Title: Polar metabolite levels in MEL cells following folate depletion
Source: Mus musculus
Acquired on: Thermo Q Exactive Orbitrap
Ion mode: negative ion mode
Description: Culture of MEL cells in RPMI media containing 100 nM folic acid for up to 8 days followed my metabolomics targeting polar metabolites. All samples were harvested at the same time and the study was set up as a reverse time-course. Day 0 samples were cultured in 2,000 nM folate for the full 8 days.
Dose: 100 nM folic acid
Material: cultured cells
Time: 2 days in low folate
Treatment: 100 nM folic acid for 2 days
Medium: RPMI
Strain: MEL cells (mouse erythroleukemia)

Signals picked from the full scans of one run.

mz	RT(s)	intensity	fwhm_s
242.081	533	7.5e6	14
163.074	535	3.0e6	18
197.808	535	1.0e6	11
195.811	535	7.5e5	11
318.097	538	2.2e7	11
171.007	538	1.4e7	11
256.096	538	2.5e6	11
197.023	538	2.2e6	11
101.025	538	1.7e6	25
113.025	538	1.7e6	11
664.121	538	1.0e6	16
130.051	540	3.2e7	14
88.041	540	9.0e6	7
211.002	540	4.3e6	16
382.552	540	1.4e6	16
192.989	540	6.7e5	9
165.041	542	5.0e6	16
195.052	542	1.5e6	14
310.115	542	9.4e5	14
100.986	542	9.1e5	27
129.020	544	1.5e7	48
147.030	544	1.1e7	50
379.070	544	3.2e6	27
99.009	544	2.9e6	14
353.091	544	9.2e5	14
378.074	544	8.2e5	25
89.025	547	5.5e6	11
113.025	547	2.3e6	9
397.081	547	1.0e6	25
383.048	549	3.7e6	25
179.057	549	3.2e6	23
71.014	549	1.6e6	25
119.035	549	1.1e6	25
161.046	549	1.1e6	23
374.115	549	1.0e6	14
401.059	549	8.8e5	16
143.035	549	7.8e5	25
346.057	551	5.4e6	14
391.034	551	8.8e5	16
381.033	551	7.4e5	16
94.981	553	8.0e6	25
130.015	553	8.6e5	23
662.105	556	1.7e7	11
540.055	556	6.3e6	11
294.030	556	3.4e6	14
189.005	556	1.8e6	25
165.020	556	9.8e5	29
307.035	556	6.5e5	7
175.025	558	7.1e8	7
145.062	558	3.0e7	14
375.039	558	3.2e6	11
365.037	558	2.6e6	11
368.057	558	2.4e6	20
123.902	558	1.6e6	14
470.062	558	1.5e6	16
127.052	558	1.1e6	11
838.142	560	8.7e6	11
111.009	560	3.0e6	18
374.043	560	2.9e6	27
218.067	560	2.1e6	11
197.007	560	1.3e6	7
174.018	562	1.5e7	32
350.050	562	1.7e6	20
102.020	562	1.5e6	16
174.962	565	8.1e6	9
85.030	565	2.4e6	39
375.004	565	1.8e6	16
175.060	565	1.7e6	9
361.049	565	1.1e6	14
359.044	567	2.4e7	50
175.102	567	1.3e7	20
175.087	567	1.1e7	25
174.947	567	9.7e6	11
175.012	567	6.8e6	25
178.032	567	5.6e6	27
175.004	567	3.0e6	18
565.038	567	1.7e6	23
175.017	569	4.4e7	18
175.015	569	1.7e7	20
373.040	569	1.4e7	27
87.009	569	1.4e7	14
175.010	569	6.1e6	11
71.014	569	4.3e6	18
389.015	569	1.4e6	29
175.025	572	5.9e9	27
351.058	572	4.0e8	25
115.004	572	7.9e7	27
131.046	572	8.2e6	16
360.047	572	3.4e6	48
175.032	574	3.3e7	20
175.036	574	1.5e7	23
113.025	574	6.6e6	23
351.035	576	2.8e6	23
174.992	576	1.8e6	9
175.018	578	4.2e7	14
174.947	578	1.0e7	11
86.001	578	1.5e6	27
175.019	581	3.2e7	9
358.048	581	7.0e6	48
127.004	581	5.3e6	25
173.960	581	1.2e6	11
105.020	581	9.6e5	52
306.077	583	1.8e8	16
152.535	583	1.3e7	11
482.110	583	5.3e6	16
613.164	583	3.4e6	9
309.082	583	2.6e6	16
175.003	583	2.3e6	9
504.092	583	1.7e6	14
328.060	583	1.2e6	9
272.090	585	1.4e6	14
534.124	587	1.7e7	11
665.179	587	4.4e6	9
390.082	587	2.2e6	11
175.041	587	1.5e6	9
110.986	587	9.8e5	11
104.036	590	8.0e6	11
358.092	590	5.2e6	14
214.049	590	3.6e6	11
74.025	590	2.1e6	14
489.144	590	1.3e6	11
152.012	590	9.9e5	14
174.999	590	7.9e5	11
128.036	592	3.9e7	11
244.060	592	1.8e7	16
329.113	592	1.5e7	11
96.970	592	1.2e7	16
182.059	592	9.9e6	16
505.145	592	4.6e6	9
146.052	592	4.5e6	11
152.060	592	2.1e6	14
717.195	592	1.4e6	9
168.043	592	1.3e6	11
122.986	592	1.3e6	14
322.079	592	1.2e6	11
145.999	592	1.1e6	14
255.234	592	8.1e5	290
146.095	592	7.8e5	11
146.046	594	6.3e8	11
102.056	594	1.8e7	11
315.082	594	2.6e6	11
344.061	594	2.4e6	14
147.043	594	2.3e6	11
201.022	594	1.2e6	25
361.049	594	8.2e5	20
202.004	594	7.2e5	14
331.047	594	6.7e5	11
168.028	596	2.6e6	16
175.037	596	1.1e6	18
146.056	596	7.9e5	11
278.089	599	1.9e6	16
369.058	601	6.7e5	48
132.031	603	4.5e7	11
267.073	603	1.0e6	14
123.902	603	8.0e5	71
330.045	603	7.4e5	11
367.053	605	2.0e7	57
426.024	605	8.0e6	16
375.039	605	4.1e6	27
137.041	605	2.6e6	11
393.050	605	1.4e6	36
278.999	605	1.1e6	32
88.041	605	9.4e5	14
154.013	605	9.2e5	11
173.010	605	8.7e5	59
308.063	605	7.5e5	11
405.045	605	7.1e5	11
300.050	605	6.5e5	18
229.012	608	3.7e6	11
346.057	608	9.0e5	18
385.064	610	4.3e6	57
487.102	610	2.7e6	14
513.089	610	2.6e6	13
211.002	610	8.6e5	18
428.028	610	7.0e5	14
337.057	612	3.6e7	14
125.047	612	1.0e6	14
313.045	615	4.7e6	14
606.077	617	2.5e7	16
302.534	617	8.9e6	16
294.051	617	2.2e6	14
303.036	617	1.6e6	16
117.020	619	8.6e6	14
345.024	619	5.4e6	11
613.144	619	1.8e6	14
100.986	619	8.8e5	32
99.009	619	7.8e5	7
168.991	621	5.5e6	14
96.970	621	4.0e6	23
361.019	621	2.8e6	11
338.990	621	9.9e5	9
258.039	624	3.8e6	14
101.025	624	1.3e6	39
191.020	633	2.7e7	53
347.041	633	3.2e6	14
99.009	633	1.1e6	14
90.972	633	7.4e5	53
147.030	635	1.6e7	34
145.015	635	1.0e7	14
94.981	635	7.7e6	73
